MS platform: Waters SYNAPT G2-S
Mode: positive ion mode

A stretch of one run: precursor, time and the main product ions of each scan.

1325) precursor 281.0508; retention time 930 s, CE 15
281.0524  248;
267.9987  87;
267.0175  156;
266.9999  186;
266.0175  266;
265.0201  805;
250.9848  334;
250.9701  410;
250.9637  91;
249.9899  426;
248.9880  999;
234.9680  92;
223.0307  93;
222.9367  138;
207.0335  185;
205.0172  356;
203.0031  159;
202.0508  326;
191.0009  239;
179.0001  124;
178.9645  273;
176.9848  102

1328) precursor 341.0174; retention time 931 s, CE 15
328.9658  122;
327.9647  110;
326.9773  205;
326.9630  495;
325.9880  119;
325.9803  121;
325.3544  164;
324.9923  519;
324.9843  693;
316.7248  140;
305.8877  212;
294.9382  119;
281.3206  134;
274.1682  112;
248.9900  108;
241.2352  105;
240.2318  999;
199.8849  128;
195.0512  192;
183.1241  102;
175.0932  142;
102.0815  186

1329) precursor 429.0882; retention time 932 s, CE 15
384.9431  65;
343.0136  225;
342.0194  289;
341.0176  999;
327.9671  131;
326.9717  140;
326.9648  368;
325.9891  156;
324.9947  77;
324.9865  335;
311.2952  130;
209.0272  75;
208.0312  95;
207.0384  70;
207.0309  63;
149.0614  63;
149.0462  366;
147.0655  865;
137.0667  110;
136.0442  228;
132.0807  81;
131.0344  185

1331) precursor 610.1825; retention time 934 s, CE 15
400.9864  98;
400.9765  108;
384.9467  92;
357.0648  147;
356.0719  258;
355.0697  999;
329.3224  70;
326.9651  123;
299.0614  74;
285.0084  137;
282.0581  97;
282.0502  155;
281.0509  553;
268.9970  97;
268.0010  167;
266.9997  693;
250.9693  63;
222.0905  65;
221.0843  397;
207.0356  80;
162.0245  54;
147.0656  128

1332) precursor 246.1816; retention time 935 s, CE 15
209.0292  220;
209.0121  83;
208.0331  109;
207.0363  449;
207.0317  531;
205.2177  88;
202.1225  88;
192.9795  184;
190.9990  999;
189.0250  146;
186.0893  97;
178.9646  164;
178.0825  83;
175.9800  83;
175.9749  126;
158.0464  151;
152.0674  88;
133.0152  124;
132.0710  106;
117.1029  468;
100.0776  95;
100.0736  96

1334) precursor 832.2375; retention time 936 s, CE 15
832.2361  90;
503.1047  42;
429.0865  95;
415.0360  141;
400.9829  73;
357.0673  161;
356.0699  307;
355.0695  999;
342.0171  64;
341.0161  211;
326.9662  94;
283.0499  54;
282.0555  95;
282.0474  63;
281.0510  661;
268.0014  74;
266.9987  277;
222.0862  88;
221.0847  379;
207.0323  170;
149.0449  47;
147.0663  173

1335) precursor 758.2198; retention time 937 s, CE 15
758.2094  79;
504.1040  43;
503.1163  44;
503.1035  86;
430.0888  82;
429.0905  141;
415.0371  105;
355.0692  153;
342.0213  61;
342.0128  54;
341.0176  502;
326.9654  164;
283.0476  119;
282.0522  255;
281.0511  999;
266.9998  119;
222.0857  47;
221.0846  245;
207.0325  184;
184.0732  59;
149.0455  67;
147.0663  239

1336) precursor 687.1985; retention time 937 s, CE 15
687.2008  417;
432.0865  350;
431.0879  699;
430.0867  554;
429.0845  298;
402.9800  405;
357.0689  754;
344.0180  477;
343.0199  693;
343.0126  492;
342.0185  639;
341.0183  999;
326.9807  302;
283.0479  326;
266.9989  266;
223.0834  278;
222.0861  406;
221.0849  761;
209.0313  335;
207.0310  471;
147.0659  453;
116.1369  643

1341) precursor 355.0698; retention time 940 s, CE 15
341.0171  96;
326.9721  93;
326.9648  128;
326.9576  51;
325.9928  42;
325.9827  64;
324.9948  52;
324.9838  93;
285.0115  84;
268.9945  240;
268.9809  75;
267.9984  272;
266.9981  999;
252.9668  89;
252.9624  38;
251.9696  120;
251.9621  76;
250.9672  739;
222.9440  54;
222.9345  96;
184.1169  39;
178.9651  70

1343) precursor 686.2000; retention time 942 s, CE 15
686.1941  188;
431.0837  476;
430.0903  318;
429.0915  476;
402.9789  202;
357.0690  404;
356.0679  251;
355.0730  200;
355.0640  188;
343.0158  912;
342.0184  999;
341.0192  513;
341.0113  256;
325.9883  167;
281.0505  375;
267.9997  218;
266.9950  302;
222.0861  289;
221.0847  598;
209.0316  202;
207.0326  496;
147.0647  316

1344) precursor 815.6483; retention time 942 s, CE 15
815.6445  999;
791.9182  45;
788.6154  164;
773.4141  76;
733.4814  82;
726.8083  49;
720.3807  96;
719.5828  52;
704.4872  48;
682.7607  57;
547.4842  63;
547.4697  96;
544.4155  65;
398.2140  58;
355.7855  62;
355.0642  62;
341.3037  120;
341.0128  71;
330.7609  49;
184.0754  109;
166.0596  57;
161.1314  43

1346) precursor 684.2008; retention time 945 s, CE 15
684.2031  101;
431.0830  73;
430.0945  93;
430.0869  115;
429.0882  438;
400.9862  126;
357.0670  55;
356.0663  92;
355.0701  370;
343.0164  269;
342.0177  252;
341.0179  999;
324.9883  88;
309.6999  100;
281.0506  347;
267.9973  64;
266.9988  285;
222.0843  62;
221.0846  460;
207.0322  417;
149.0450  72;
147.0662  223

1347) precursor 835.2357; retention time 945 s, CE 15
563.5049  154;
537.4827  155;
431.0853  164;
358.0657  176;
357.0684  767;
356.0739  355;
356.0670  470;
355.0697  893;
343.0135  184;
342.0194  211;
341.0178  297;
283.0475  500;
282.0524  662;
281.0506  999;
268.9950  195;
266.9988  421;
222.0848  249;
221.0853  713;
208.0349  198;
207.0338  145;
148.0690  175;
147.0662  303

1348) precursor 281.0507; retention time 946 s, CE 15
281.0492  558;
266.9971  331;
265.0208  660;
252.9483  76;
251.9864  73;
250.9911  157;
250.9678  269;
249.9940  90;
249.9827  112;
248.9888  999;
223.0249  74;
222.9398  109;
207.0338  149;
206.9968  100;
205.0197  159;
205.0145  80;
202.9998  76;
202.0518  104;
192.9809  166;
192.0032  78;
191.0047  112;
178.9647  166

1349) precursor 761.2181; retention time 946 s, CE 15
761.2213  218;
506.1063  174;
431.0863  141;
417.0328  227;
357.0712  171;
356.0720  140;
344.0164  274;
343.0175  480;
343.0077  174;
342.0204  297;
341.0161  273;
330.8469  348;
284.0486  252;
283.0487  918;
282.0512  566;
281.0500  999;
266.9999  262;
222.0873  144;
221.0841  539;
207.0318  166;
184.0750  148;
147.0656  297

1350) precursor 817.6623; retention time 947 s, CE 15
817.6608  999;
761.4444  46;
687.1486  50;
575.4962  96;
549.4917  273;
549.4780  214;
547.4691  329;
535.4755  122;
523.4700  47;
522.7440  102;
521.4593  183;
521.4427  71;
500.1285  54;
495.4290  71;
355.0684  69;
348.2125  56;
341.0152  73;
338.1670  48;
313.2748  45;
197.0276  199;
122.1045  78;
109.1011  81

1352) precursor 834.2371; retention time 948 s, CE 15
834.2279  158;
812.6775  176;
563.5005  152;
549.4869  143;
358.0685  192;
357.0662  481;
356.0699  580;
355.0691  999;
343.0114  168;
342.0200  161;
341.0194  188;
283.0499  325;
282.0528  477;
281.0560  188;
281.0497  706;
266.9986  406;
246.2216  156;
222.0833  178;
221.0877  183;
221.0828  464;
207.0331  243;
147.0664  250

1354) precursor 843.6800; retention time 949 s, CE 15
843.6776  999;
811.5532  27;
796.4904  32;
794.8972  24;
794.7746  31;
789.1000  28;
702.0251  29;
686.7812  34;
644.0444  29;
609.1656  30;
575.5036  189;
574.4916  29;
573.4965  35;
573.4839  66;
570.0579  33;
562.4354  30;
549.4893  45;
547.4783  56;
547.4700  75;
537.9937  24;
446.3195  29;
135.0834  25

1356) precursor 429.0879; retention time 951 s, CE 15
429.0854  94;
415.0337  63;
399.0054  95;
387.9541  83;
359.0290  83;
343.0186  132;
343.0126  97;
342.0248  169;
342.0168  290;
341.0170  923;
328.9616  110;
327.9699  75;
326.9667  416;
325.9844  105;
324.9859  401;
324.9766  78;
311.2934  126;
208.0361  146;
207.0297  236;
149.0452  226;
148.0683  87;
147.0661  999

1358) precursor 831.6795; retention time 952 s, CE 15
831.6758  169;
503.1061  55;
429.0896  111;
415.0335  149;
400.9842  91;
357.0666  148;
356.0685  295;
355.0697  999;
342.0185  46;
341.0168  313;
327.9679  38;
326.9664  78;
283.0493  59;
282.0520  168;
281.0506  697;
266.9987  308;
222.0873  55;
221.0843  447;
207.0322  175;
149.0461  39;
148.0664  34;
147.0658  187

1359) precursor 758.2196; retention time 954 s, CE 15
758.2200  118;
503.1064  127;
429.0914  89;
429.0821  70;
417.0331  80;
415.0357  148;
356.0702  55;
355.0698  235;
343.0172  68;
342.0185  129;
341.0176  504;
327.9666  58;
326.9659  169;
283.0496  177;
282.0519  276;
281.0511  999;
266.9985  136;
222.0865  83;
221.0849  316;
207.0326  200;
149.0459  69;
147.0666  226

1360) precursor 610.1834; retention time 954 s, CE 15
415.0322  92;
402.9854  85;
400.9867  129;
400.9780  132;
357.0644  238;
356.0730  122;
356.0676  250;
355.0703  959;
326.9713  94;
283.2626  79;
283.0537  93;
282.0508  166;
281.0498  618;
268.9958  152;
267.9994  221;
266.9987  999;
265.0254  81;
231.0443  71;
222.0836  131;
221.0853  653;
207.0346  84;
147.0651  202

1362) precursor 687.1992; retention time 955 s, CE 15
431.0895  556;
400.9826  224;
358.0672  243;
357.0689  811;
355.0768  219;
344.0148  357;
343.0213  610;
343.0115  702;
342.0215  495;
342.0136  340;
341.0175  999;
283.0446  297;
281.0573  206;
281.0475  257;
224.0783  248;
223.0812  247;
221.0854  685;
209.0314  215;
208.0323  220;
207.0330  620;
149.0447  267;
147.0650  229

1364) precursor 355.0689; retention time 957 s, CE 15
355.0693  59;
341.0153  79;
326.9674  124;
326.9607  60;
325.9879  71;
324.9827  84;
321.9754  50;
314.9318  50;
297.9261  48;
285.0083  54;
268.9937  163;
268.9795  99;
267.9997  203;
266.9984  999;
252.9644  111;
251.9688  184;
250.9675  734;
222.9359  194;
212.8560  56;
178.9688  63;
173.9064  104;
110.1049  126

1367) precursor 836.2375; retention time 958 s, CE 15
578.5218  320;
577.5173  467;
566.5266  295;
565.5151  999;
564.5052  310;
563.5065  716;
551.5032  373;
549.4890  271;
537.4833  382;
358.0669  276;
357.0659  731;
356.0699  678;
355.0722  502;
341.0171  274;
283.0539  360;
283.0447  355;
282.0471  338;
281.0496  659;
268.9961  235;
266.9993  494;
223.0817  390;
221.0834  324

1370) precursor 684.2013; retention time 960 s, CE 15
684.2016  162;
431.0869  151;
430.0878  198;
429.0876  404;
401.9829  62;
400.9835  155;
357.0669  92;
356.0691  98;
355.0735  190;
355.0651  165;
343.0175  185;
342.0179  323;
341.0179  999;
324.9846  131;
282.0525  73;
281.0515  285;
266.9990  329;
222.0863  120;
221.0839  372;
208.0339  70;
207.0325  388;
147.0660  281

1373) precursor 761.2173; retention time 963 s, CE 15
431.0925  127;
357.0658  228;
355.0696  180;
344.0141  218;
343.0150  535;
342.0212  202;
342.0127  168;
341.0189  330;
328.9639  190;
326.9861  135;
326.9655  306;
284.0500  222;
283.0468  763;
282.0501  725;
281.0508  999;
266.9979  137;
222.0858  210;
221.0831  193;
209.0307  168;
207.0352  129;
184.0733  286;
147.0652  328

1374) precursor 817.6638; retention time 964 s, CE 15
817.6652  999;
815.6804  35;
801.6406  31;
796.2532  47;
783.4390  34;
760.6143  31;
603.5184  34;
589.5164  35;
577.5056  31;
575.4940  67;
561.3694  29;
549.4966  87;
549.4805  88;
547.4732  113;
547.4592  56;
386.9964  31;
327.2790  52;
311.2577  41;
296.1569  34;
281.0421  38;
226.0379  42;
194.1923  34

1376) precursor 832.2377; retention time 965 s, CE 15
832.2319  131;
666.1441  49;
429.0886  65;
415.0320  81;
400.9843  99;
357.0665  175;
356.0699  294;
355.0690  999;
342.0180  72;
341.0180  301;
326.9653  84;
283.0487  49;
282.0516  152;
281.0509  620;
268.0007  44;
266.9995  283;
246.8737  62;
222.0865  92;
221.0841  402;
207.0326  145;
149.0453  46;
147.0658  139

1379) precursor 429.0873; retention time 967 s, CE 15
384.9499  169;
359.0261  78;
344.0190  72;
343.0157  284;
342.0119  236;
341.0172  999;
330.3182  77;
327.9782  67;
326.9670  326;
324.9874  392;
324.9796  130;
311.2912  121;
300.1017  115;
207.0343  158;
192.0004  68;
191.0015  109;
149.0638  67;
149.0463  97;
147.0691  257;
147.0634  474;
138.1825  444;
136.9145  624

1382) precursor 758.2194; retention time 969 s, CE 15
758.2195  105;
503.1052  93;
466.4355  65;
429.0879  149;
416.0316  51;
415.0357  125;
355.0689  156;
343.0145  82;
342.0171  102;
341.0173  507;
326.9685  97;
326.9618  74;
283.0492  111;
282.0513  236;
281.0505  999;
266.9956  69;
222.0846  59;
221.0845  329;
207.0325  180;
184.0738  56;
149.0457  52;
147.0659  241

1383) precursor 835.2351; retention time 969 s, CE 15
835.2357  253;
565.5151  501;
537.4825  235;
358.0643  259;
357.0662  999;
356.0691  666;
355.0687  935;
343.0139  200;
342.0195  274;
341.0154  329;
284.0486  167;
283.0484  562;
282.0539  291;
282.0469  220;
281.0508  806;
268.9944  202;
267.9997  297;
267.0013  233;
266.9968  369;
223.0800  312;
221.0848  680;
147.0658  274

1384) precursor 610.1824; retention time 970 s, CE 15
415.0392  71;
402.9813  121;
400.9834  344;
380.8318  71;
357.0706  94;
357.0594  65;
356.0683  355;
355.0682  999;
326.9662  97;
282.0508  151;
281.0498  591;
268.9969  100;
268.0040  85;
267.9960  149;
266.9988  816;
250.9680  76;
223.0789  60;
222.0849  168;
221.0841  680;
207.0329  113;
149.0444  81;
147.0662  251

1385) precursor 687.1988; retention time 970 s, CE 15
687.2047  220;
431.0902  187;
430.0916  150;
357.0744  134;
357.0631  183;
356.0696  158;
355.0693  157;
344.0205  228;
344.0096  193;
343.0140  999;
342.0202  329;
341.0152  318;
283.0486  192;
282.0529  153;
281.0502  211;
268.0039  132;
266.9986  296;
222.0879  232;
221.0857  347;
209.0283  167;
207.0326  231;
147.0661  310

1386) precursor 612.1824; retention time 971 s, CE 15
612.1733  122;
416.0367  137;
402.9804  240;
401.9837  143;
357.0688  999;
356.0699  603;
355.0710  510;
283.0484  379;
282.0558  178;
282.0469  214;
281.0526  446;
281.0468  198;
269.9956  174;
268.9976  270;
268.0006  527;
267.0002  689;
266.9924  123;
231.0438  121;
223.0784  181;
222.0841  131;
221.0847  479;
147.0653  262

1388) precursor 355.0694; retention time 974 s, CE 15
355.0676  83;
341.0150  175;
336.9579  157;
326.9622  79;
324.9862  391;
313.9388  60;
306.9794  88;
305.1796  122;
296.9170  88;
290.9727  71;
268.9949  113;
267.9986  265;
267.0025  668;
266.9964  519;
252.9713  93;
252.9623  128;
251.9639  88;
250.9676  999;
239.1925  215;
222.9366  174;
209.1118  150;
170.1246  63

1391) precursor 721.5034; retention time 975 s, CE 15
712.4390  584;
710.4197  999;
710.2101  876;
704.7430  815;
695.5926  722;
676.4872  507;
667.5924  569;
628.2233  507;
551.5099  676;
545.8101  507;
468.3740  553;
461.2484  630;
408.8184  507;
367.1259  538;
326.1635  461;
312.3249  522;
308.2977  522;
287.0065  430;
168.1381  492;
154.1207  553;
138.0919  461;
102.0641  446

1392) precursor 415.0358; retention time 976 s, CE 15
415.0367  57;
400.9849  170;
399.0054  37;
398.9977  24;
386.9481  24;
384.9521  103;
354.2663  26;
344.9740  33;
328.9599  146;
328.7035  27;
327.9694  184;
327.9608  99;
326.9662  999;
324.9507  26;
312.9586  21;
297.9175  22;
284.1782  24;
261.1252  25;
230.8367  24;
199.0250  24;
147.0658  25;
136.0771  27

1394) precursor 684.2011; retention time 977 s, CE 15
684.1996  147;
431.0933  61;
431.0843  67;
430.0879  165;
429.0878  509;
400.9830  114;
357.0678  84;
356.0703  126;
355.0690  405;
343.0163  226;
342.0184  332;
341.0180  999;
324.9851  123;
282.0505  61;
281.0511  265;
266.9994  290;
222.0873  91;
221.0848  431;
208.0330  93;
207.0321  317;
149.0455  76;
147.0662  195

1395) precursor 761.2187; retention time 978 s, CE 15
761.2150  155;
505.1039  214;
431.0889  118;
417.0345  139;
357.0665  266;
356.0711  115;
343.0172  345;
343.0091  119;
342.0179  418;
341.0174  389;
327.9682  117;
283.0497  706;
283.0432  166;
282.0517  713;
281.0507  999;
223.0845  137;
222.0867  240;
221.0845  379;
208.0323  136;
207.0325  130;
184.0743  224;
147.0664  284

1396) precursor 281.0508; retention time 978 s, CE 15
281.0503  488;
268.9758  78;
268.0286  68;
266.9995  217;
266.9920  83;
266.0237  266;
265.0212  909;
261.1332  77;
250.9729  196;
250.9674  447;
249.9872  233;
248.9885  999;
208.0346  66;
207.0318  188;
202.0494  287;
201.0464  95;
192.9857  83;
192.9778  184;
191.0019  245;
179.0009  143;
178.9649  115;
176.9824  71

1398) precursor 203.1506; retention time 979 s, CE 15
192.1393  999;
191.1534  954;
191.0873  409;
191.0016  863;
177.0728  954;
176.0703  749;
173.1247  700;
162.1305  908;
161.0961  954;
159.0948  681;
159.0438  409;
158.1311  522;
146.1276  500;
146.0948  340;
145.1006  568;
135.0913  477;
134.0956  500;
131.0579  477;
131.0483  545;
130.0620  398;
120.0819  590;
107.0721  767

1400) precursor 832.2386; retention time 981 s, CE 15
832.2377  168;
503.1036  67;
429.0877  89;
416.0334  55;
415.0325  62;
401.9846  54;
400.9840  101;
357.0670  149;
356.0708  335;
355.0697  999;
342.0178  89;
341.0178  243;
326.9671  114;
283.0465  70;
282.0525  207;
281.0510  704;
267.9997  84;
266.9991  294;
222.0873  77;
221.0849  445;
207.0322  176;
147.0667  168

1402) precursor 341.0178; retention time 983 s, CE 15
327.9645  162;
327.2732  58;
326.9918  108;
326.9850  74;
326.9641  999;
324.9872  302;
316.8934  70;
315.6609  66;
298.9099  81;
297.9140  143;
296.9263  60;
296.2897  250;
294.9448  111;
272.2240  60;
263.0002  60;
240.2343  638;
213.1986  56;
198.7845  62;
187.1468  83;
173.1247  66;
149.0437  87;
140.1092  68

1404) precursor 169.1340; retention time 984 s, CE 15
156.0769  414;
156.0687  654;
152.1079  999;
141.0704  706;
124.0722  341;
111.0538  366;
110.0551  439

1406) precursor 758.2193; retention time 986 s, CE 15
758.2180  106;
503.1078  133;
430.0864  56;
429.0886  147;
417.0326  55;
416.0373  67;
415.0338  162;
355.0677  176;
343.0179  78;
342.0178  156;
341.0169  451;
326.9658  139;
283.0487  126;
282.0524  248;
281.0510  999;
266.9994  116;
222.0844  54;
221.0846  253;
207.0325  196;
184.0733  66;
149.0450  78;
147.0661  223

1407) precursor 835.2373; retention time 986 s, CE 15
835.2405  211;
565.5097  168;
358.0742  151;
358.0649  165;
357.0674  791;
356.0719  595;
356.0624  204;
355.0698  999;
343.0200  150;
343.0130  158;
341.0188  314;
283.0510  313;
282.0547  248;
281.0564  215;
281.0495  714;
267.9968  210;
266.9988  270;
223.0842  280;
222.0855  333;
221.0854  704;
207.0329  181;
147.0658  280

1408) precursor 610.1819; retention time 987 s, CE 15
610.1753  67;
415.0363  80;
402.9848  100;
401.9880  71;
400.9836  222;
357.0704  82;
357.0613  59;
356.0709  294;
355.0699  999;
326.9639  70;
283.0495  99;
282.0510  140;
281.0502  552;
268.9989  76;
268.0007  131;
266.9986  750;
265.0207  62;
250.9659  56;
222.0842  104;
221.0850  504;
149.0454  61;
147.0668  217

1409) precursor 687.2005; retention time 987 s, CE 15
687.1966  209;
432.0858  218;
431.0877  446;
430.0876  243;
402.9792  215;
358.0703  192;
357.0664  300;
356.0702  341;
344.0116  192;
343.0155  999;
342.0162  389;
341.0152  653;
324.9874  139;
283.0483  175;
282.0528  149;
268.9956  375;
222.0879  136;
221.0833  339;
209.0297  223;
207.0317  388;
149.0626  143;
147.0657  181

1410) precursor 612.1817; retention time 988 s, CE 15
612.1796  265;
402.9814  170;
401.9835  124;
400.9847  160;
359.0642  128;
358.0649  182;
357.0675  999;
356.0734  576;
356.0670  357;
355.0685  501;
283.0533  272;
283.0441  129;
282.0540  256;
281.0501  557;
268.9988  358;
268.9906  237;
268.0011  430;
266.9990  857;
250.9683  132;
223.0830  236;
221.0858  626;
147.0662  373

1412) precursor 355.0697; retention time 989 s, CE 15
341.0122  53;
339.1821  53;
326.9709  76;
326.9615  56;
324.9849  92;
324.9752  57;
322.7028  56;
299.1517  51;
268.9951  203;
268.9791  99;
267.9994  156;
266.9996  999;
266.9925  206;
252.9662  120;
252.9498  68;
251.9680  146;
250.9668  967;
248.9891  58;
222.9333  120;
206.9924  66;
203.8887  60;
178.9657  123

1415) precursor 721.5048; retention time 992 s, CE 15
721.4956  999;
706.6902  344;
704.7281  493;
666.0988  250;
626.2326  461;
621.9620  203;
568.0957  219;
524.4996  235;
504.0021  266;
478.7974  203;
381.2550  203;
381.1457  336;
339.3228  516;
338.3386  289;
313.2764  368;
289.1155  266;
281.0515  446;
267.0027  399;
264.1337  203;
261.1301  242;
161.1369  250;
105.0687  235

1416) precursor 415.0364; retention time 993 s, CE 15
415.0378  137;
401.9774  44;
400.9841  201;
400.0054  34;
387.9663  34;
386.9343  70;
384.9611  55;
384.9527  58;
344.9712  40;
328.9711  67;
328.9609  169;
328.0321  33;
327.9719  109;
327.9657  282;
326.9655  999;
315.9442  43;
300.2958  37;
298.9187  38;
294.2067  37;
287.1895  36;
246.2253  41;
149.0446  41

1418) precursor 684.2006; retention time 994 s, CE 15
684.1989  102;
431.0912  54;
431.0791  53;
430.0891  177;
429.0877  433;
400.9832  143;
356.0692  99;
355.0697  308;
343.0155  158;
342.0188  296;
341.0171  999;
324.9871  126;
282.0497  51;
281.0505  301;
268.0006  48;
266.9987  325;
222.0849  73;
221.0844  388;
208.0343  60;
207.0327  338;
149.0455  76;
147.0659  211

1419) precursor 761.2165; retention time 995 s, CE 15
505.1003  108;
415.0385  110;
355.0704  174;
344.0166  117;
343.0156  321;
342.0204  284;
341.0186  321;
328.9655  164;
327.9685  111;
326.9631  126;
283.0536  397;
283.0467  384;
282.0501  654;
281.0508  999;
267.0000  170;
223.0822  122;
222.0871  156;
221.0842  259;
209.0316  111;
207.0331  256;
149.0457  128;
147.0659  292

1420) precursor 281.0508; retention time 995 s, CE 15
281.0483  300;
267.0169  149;
266.9959  185;
266.0265  121;
266.0183  181;
265.0176  504;
250.9806  119;
250.9699  265;
250.9641  143;
249.9897  155;
248.9881  999;
207.0287  73;
206.9956  134;
205.0141  92;
202.0545  184;
202.0460  239;
192.9825  108;
192.0024  79;
191.0006  166;
179.0029  93;
178.9650  288;
173.0482  77

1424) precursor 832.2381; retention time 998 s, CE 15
832.2374  183;
429.0854  77;
415.0367  138;
400.9830  111;
357.0686  142;
357.0609  60;
356.0699  403;
355.0696  999;
342.0174  96;
341.0225  105;
341.0152  224;
326.9641  95;
283.0482  111;
282.0513  194;
281.0511  800;
268.0041  70;
266.9987  275;
222.0864  105;
221.0849  539;
207.0328  204;
149.0455  67;
147.0659  188

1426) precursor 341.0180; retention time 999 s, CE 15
327.9662  414;
326.9659  999;
324.9956  139;
324.9858  933;
309.9944  153;
299.1456  116;
297.9164  134;
296.9210  226;
296.9127  147;
296.2970  265;
294.9345  134;
275.9433  131;
262.1327  345;
249.2378  120;
241.2315  211;
240.2819  160;
240.2373  423;
240.2277  440;
236.9513  149;
192.1023  120;
148.0544  149;
122.0997  130

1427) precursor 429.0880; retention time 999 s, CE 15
415.0399  89;
345.7783  988;
343.0129  186;
342.0246  194;
341.0229  375;
341.0160  999;
327.9670  122;
326.9810  159;
326.9690  536;
325.9879  204;
325.3308  95;
324.9874  610;
311.2939  433;
309.2805  180;
295.1297  943;
226.1337  106;
207.0305  369;
150.0472  104;
149.0454  126;
148.0678  102;
147.0666  908;
144.0914  102

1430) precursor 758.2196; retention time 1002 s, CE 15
758.2205  141;
504.1080  77;
503.1071  91;
429.0853  116;
416.0358  61;
415.0362  131;
356.0696  61;
355.0700  168;
343.0144  73;
342.0213  101;
342.0132  61;
341.0179  445;
326.9660  184;
324.9869  64;
283.0500  107;
282.0510  240;
281.0509  999;
266.9985  91;
221.0852  274;
207.0324  204;
184.0735  63;
147.0663  210

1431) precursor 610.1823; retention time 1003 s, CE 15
610.1912  48;
401.9863  55;
400.9857  241;
358.0674  69;
357.0666  193;
356.0699  356;
355.0697  999;
326.9645  81;
283.0486  70;
282.0508  136;
281.0521  408;
281.0458  164;
268.9958  112;
268.0017  85;
266.9996  664;
265.0190  64;
223.0815  55;
222.0870  119;
221.0846  411;
207.0305  47;
149.0431  61;
147.0661  176

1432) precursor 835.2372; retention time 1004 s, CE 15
835.2328  277;
431.0888  183;
417.0329  124;
358.0662  535;
357.0675  793;
356.0694  476;
355.0706  804;
343.0150  429;
342.0156  335;
341.0172  252;
283.0507  658;
282.0518  703;
281.0511  999;
268.9969  318;
267.9997  194;
266.9990  415;
223.0816  279;
222.0846  293;
221.0846  670;
149.0446  179;
148.0689  233;
147.0667  275

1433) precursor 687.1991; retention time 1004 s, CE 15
687.2030  162;
432.0839  210;
431.0844  327;
430.0898  220;
402.9810  168;
357.0633  242;
356.0704  207;
344.0146  242;
343.0172  999;
342.9109  194;
342.0193  526;
341.0178  432;
283.0460  174;
281.0517  143;
266.9998  127;
223.0817  152;
222.0847  115;
221.0878  193;
221.0820  170;
209.0294  231;
207.0318  237;
147.0671  135
